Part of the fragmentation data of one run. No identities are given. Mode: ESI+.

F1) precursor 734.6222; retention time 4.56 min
High [20-100%]:
397.2921 / 415.3035 / 734.6308
Mid [5-20%]:
285.1643 / 327.0806 / 396.3950 / 397.3939
Low [0-5%]:
391.2817

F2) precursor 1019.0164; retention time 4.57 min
High [20-100%]:
344.3500 / 681.6830
Mid [5-20%]:
343.3502 / 1019.0103

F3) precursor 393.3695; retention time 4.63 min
High [20-100%]:
149.0225 / 150.0266 / 151.0284 / 169.0429
Mid [5-20%]:
109.1043 / 167.0355 / 168.0360 / 280.1687 / 281.1624 / 281.1717 / 393.3677
Low [0-5%]:
67.0561 / 71.0883 / 72.0909

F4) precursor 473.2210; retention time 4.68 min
High [20-100%]:
417.1589 / 473.2216
Mid [5-20%]:
147.0207 / 361.0966
Low [0-5%]:
147.1170 / 165.0312 / 229.0026 / 305.0348 / 361.1924

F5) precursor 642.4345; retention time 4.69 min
High [20-100%]:
505.3496 / 625.3196 / 625.4086 / 642.4334
Mid [5-20%]:
119.0845 / 239.2383 / 385.2953 / 487.3371 / 512.1920 / 513.1924 / 569.2598

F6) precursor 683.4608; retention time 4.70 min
High [20-100%]:
623.3148 / 683.4658
Mid [5-20%]:
510.1863 / 511.1891 / 566.2540 / 567.2441 / 567.2682 / 621.3093 / 622.3130 / 622.3403 / 624.3083 / 643.2908
Low [0-5%]:
455.1226

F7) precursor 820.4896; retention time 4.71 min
High [20-100%]:
820.4832
Mid [5-20%]:
200.2382 / 621.3040
Low [0-5%]:
200.0663 / 200.0863 / 200.1449 / 220.1783 / 235.1813 / 384.1609 / 430.2467 / 490.2270 / 565.2584 / 638.3364 / 643.2615 / 643.2924 / 643.3176 / 644.2887 / 644.3075 / 645.3058 / 760.2603

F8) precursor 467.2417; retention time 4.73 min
High [20-100%]:
467.2440
Mid [5-20%]:
394.0865 / 450.1438
Low [0-5%]:
181.0229 / 212.9342 / 215.0298 / 239.2363 / 254.9876 / 258.9672 / 259.0206 / 288.9852 / 337.0223 / 337.0364 / 338.0256 / 362.9551 / 378.9815 / 393.0926 / 394.1188 / 411.0975 / 422.9852 / 432.0753 / 450.1733

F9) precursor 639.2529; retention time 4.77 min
High [20-100%]:
509.1853 / 510.1880 / 566.2501 / 622.3118
Mid [5-20%]:
223.0522 / 279.1150 / 280.1180 / 335.1773 / 336.1811 / 453.1225 / 454.1267 / 565.2476 / 621.3098
Low [0-5%]:
271.2057 / 272.2090

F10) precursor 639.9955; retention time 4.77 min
High [20-100%]:
510.1880 / 566.2507 / 622.3123
Mid [5-20%]:
223.0515 / 453.1228 / 454.1261 / 509.1844 / 623.3175
Low [0-5%]:
279.1145 / 280.1167 / 336.1803

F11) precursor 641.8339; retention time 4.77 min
High [20-100%]:
624.3199
Mid [5-20%]:
511.1912 / 512.1917 / 568.2561

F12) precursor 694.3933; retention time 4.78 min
High [20-100%]:
579.5363 / 694.3966
Mid [5-20%]:
74.0977 / 621.3125
Low [0-5%]:
565.2428 / 621.2847

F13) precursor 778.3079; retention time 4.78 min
High [20-100%]:
719.2752 / 778.3163
Mid [5-20%]:
737.2549 / 737.2891

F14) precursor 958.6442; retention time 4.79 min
High [20-100%]:
338.3408 / 621.3068 / 958.6358
Mid [5-20%]:
565.2602 / 719.2580

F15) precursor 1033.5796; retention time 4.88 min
High [20-100%]:
413.2661 / 643.2927 / 1033.5703

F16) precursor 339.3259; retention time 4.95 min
High [20-100%]:
57.0749 / 95.0857 / 98.9767 / 158.9947 / 172.9456 / 219.0165 / 256.9612 / 274.9852
Mid [5-20%]:
67.0558 / 237.0296 / 267.2677 / 322.2602
Low [0-5%]:
81.0740 / 180.9797 / 196.9193

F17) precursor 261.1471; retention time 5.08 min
High [20-100%]:
98.9766 / 99.9803 / 140.0019 / 158.9969 / 159.0229 / 159.9975 / 160.0341
Mid [5-20%]:
116.9863 / 141.0050 / 141.0101 / 160.0102 / 177.0025 / 178.0424 / 180.9771 / 201.0601
Low [0-5%]:
201.0245

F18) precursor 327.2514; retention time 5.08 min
High [20-100%]:
215.0252 / 327.2523
Mid [5-20%]:
57.0726 / 98.9881 / 127.1087 / 128.9508 / 146.9175 / 152.0586 / 233.0412
Low [0-5%]:
153.0658 / 168.0544 / 220.8886 / 251.0464

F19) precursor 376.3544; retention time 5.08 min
High [20-100%]:
256.9640 / 341.3057 / 359.3073 / 376.3527
Mid [5-20%]:
274.9776 / 359.1898
Low [0-5%]:
315.9893 / 341.1935 / 341.2286 / 341.2612

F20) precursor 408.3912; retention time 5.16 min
High [20-100%]:
149.0233 / 391.2859
Mid [5-20%]:
167.0341 / 279.1598
Low [0-5%]:
261.1486

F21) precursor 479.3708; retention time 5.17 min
High [20-100%]:
88.1136 / 367.2810 / 479.3763
Mid [5-20%]:
89.1170
Low [0-5%]:
413.2687

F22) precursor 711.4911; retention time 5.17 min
High [20-100%]:
711.4873
Low [0-5%]:
59.0657 / 177.1322 / 239.2331

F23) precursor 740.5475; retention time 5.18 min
High [20-100%]:
740.5499
Mid [5-20%]:
88.1135 / 350.3367
Low [0-5%]:
603.6577

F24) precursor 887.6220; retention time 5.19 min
High [20-100%]:
887.6228
Mid [5-20%]:
88.1138 / 266.9753 / 603.4122 / 870.5537 / 870.6786
Low [0-5%]:
387.2998 / 497.4032 / 603.3969 / 852.4656 / 870.6557

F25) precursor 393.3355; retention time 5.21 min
High [20-100%]:
149.0229 / 150.0262 / 151.0284 / 393.3323
Mid [5-20%]:
167.0347 / 168.0377 / 169.0381 / 280.1628 / 281.1690
Low [0-5%]:
57.0723 / 71.0867

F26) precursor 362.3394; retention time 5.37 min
High [20-100%]:
201.1479 / 327.2535 / 362.3396
Mid [5-20%]:
127.1109 / 345.2638
Low [0-5%]:
57.0726

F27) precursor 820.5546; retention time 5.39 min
High [20-100%]:
219.1794 / 220.1767 / 566.3445 / 785.5079 / 820.5619
Mid [5-20%]:
221.1778 / 347.1829 / 348.1857 / 565.3486 / 567.3393 / 653.4372 / 690.4020 / 691.4083 / 746.4733 / 747.4616
Low [0-5%]:
179.1061 / 205.1476 / 221.1956 / 222.1816 / 262.2029 / 346.1816 / 430.2495 / 455.3181 / 565.3630 / 567.3605 / 621.3480 / 634.3334 / 670.4726

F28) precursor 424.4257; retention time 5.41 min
High [20-100%]:
59.0633 / 407.3338 / 424.4313
Mid [5-20%]:
133.0845 / 239.1485
Low [0-5%]:
259.9808

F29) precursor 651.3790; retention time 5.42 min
High [20-100%]:
159.0795 / 231.0769 / 539.2545 / 595.3348 / 643.3174
Mid [5-20%]:
159.0887 / 215.1484 / 253.1195 / 261.1017

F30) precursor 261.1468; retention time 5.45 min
High [20-100%]:
98.9752 / 99.9789 / 140.0029 / 158.9956 / 159.0261 / 159.9993 / 201.0660
Mid [5-20%]:
98.9959 / 141.0079 / 160.0145 / 177.0082 / 177.0439 / 220.0201 / 220.0613

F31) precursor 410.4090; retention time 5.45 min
High [20-100%]:
59.0630 / 149.0224 / 150.0270 / 151.0300 / 168.0346 / 393.2936
Mid [5-20%]:
57.0694 / 89.0622 / 280.1579 / 281.1646 / 393.2705 / 410.4040

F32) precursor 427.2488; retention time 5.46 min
High [20-100%]:
427.2518
Mid [5-20%]:
164.9844 / 179.0013 / 180.9818 / 194.9953 / 247.0697 / 263.0497

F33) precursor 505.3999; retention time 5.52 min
High [20-100%]:
59.0641 / 505.3978
Mid [5-20%]:
117.0396 / 470.3684

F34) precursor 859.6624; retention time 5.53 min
High [20-100%]:
413.2667 / 469.3286 / 859.6586
Mid [5-20%]:
184.0720

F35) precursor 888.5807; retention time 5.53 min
High [20-100%]:
888.5818
Mid [5-20%]:
387.2867 / 835.5314 / 858.3740 / 871.5881
Low [0-5%]:
59.0641 / 266.9895 / 385.2751 / 853.5359 / 853.5864

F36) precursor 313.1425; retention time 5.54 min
High [20-100%]:
91.0559 / 149.0256 / 313.1379
Mid [5-20%]:
98.9720 / 205.0863 / 205.1142 / 289.9490
Low [0-5%]:
271.9501

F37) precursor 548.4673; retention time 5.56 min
High [20-100%]:
102.1283 / 548.4694
Mid [5-20%]:
335.1133 / 451.3709 / 468.3891 / 531.2614 / 531.3877 / 531.4036
Low [0-5%]:
151.0952 / 489.2584

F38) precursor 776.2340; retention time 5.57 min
High [20-100%]:
355.0713 / 371.1016 / 429.0896 / 445.1200 / 776.2328
Mid [5-20%]:
223.0635 / 281.0514 / 297.0852 / 341.0172 / 503.1103 / 519.1411 / 741.1940
Low [0-5%]:
207.0304 / 266.9992 / 268.9776 / 299.0646 / 359.0294 / 389.1148 / 415.0372 / 725.1478

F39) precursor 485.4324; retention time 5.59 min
High [20-100%]:
59.0630 / 485.4291
Low [0-5%]:
88.1132 / 337.0074 / 380.9899 / 384.2496 / 467.3978 / 468.3350

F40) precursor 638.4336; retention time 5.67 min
High [20-100%]:
88.1135 / 621.3102 / 638.4309
Mid [5-20%]:
509.1870 / 565.2452
Low [0-5%]:
453.1211

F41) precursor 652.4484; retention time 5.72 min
High [20-100%]:
102.1275 / 635.3628 / 652.4494
Mid [5-20%]:
102.1396

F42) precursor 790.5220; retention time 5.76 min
High [20-100%]:
184.0732 / 703.5717 / 790.5318

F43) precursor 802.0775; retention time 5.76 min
High [20-100%]:
219.1749
Mid [5-20%]:
784.5255
Low [0-5%]:
203.1432

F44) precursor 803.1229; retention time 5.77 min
High [20-100%]:
219.1753 / 220.1786
Mid [5-20%]:
785.5292

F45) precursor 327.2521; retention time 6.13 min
High [20-100%]:
327.2569
Mid [5-20%]:
57.0726 / 127.1102 / 152.0612 / 153.0702 / 215.0234 / 266.9920 / 310.1854
Low [0-5%]:
168.0557 / 174.9961 / 175.0204 / 215.0291 / 228.0949 / 229.0999

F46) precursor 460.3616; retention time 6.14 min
High [20-100%]:
271.1836 / 299.2209 / 327.2530 / 355.2837 / 378.2770 / 460.3649
Mid [5-20%]:
57.0791 / 127.1133 / 162.9520 / 271.2004 / 271.2185 / 299.1844 / 363.3058 / 369.2617 / 378.3083

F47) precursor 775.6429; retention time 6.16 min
High [20-100%]:
184.0731 / 717.5884
Mid [5-20%]:
775.6387

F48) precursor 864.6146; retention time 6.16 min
High [20-100%]:
184.0719 / 782.5389 / 806.5602
Mid [5-20%]:
184.1339 / 526.3455 / 669.4274 / 723.5330 / 739.5443 / 740.5886 / 759.5604 / 804.5128 / 804.5369 / 805.5320 / 806.6078

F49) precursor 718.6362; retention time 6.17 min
High [20-100%]:
184.0737 / 185.0768
Mid [5-20%]:
700.5812
Low [0-5%]:
716.2871

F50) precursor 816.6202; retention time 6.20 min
High [20-100%]:
758.5688 / 816.6206
Mid [5-20%]:
184.0737

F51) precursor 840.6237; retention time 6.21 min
High [20-100%]:
782.5681 / 840.6219
Mid [5-20%]:
184.0732

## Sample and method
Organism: Homo sapiens
Method: positive mode
Material: vitreous body
Clinical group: retinal detachment
Data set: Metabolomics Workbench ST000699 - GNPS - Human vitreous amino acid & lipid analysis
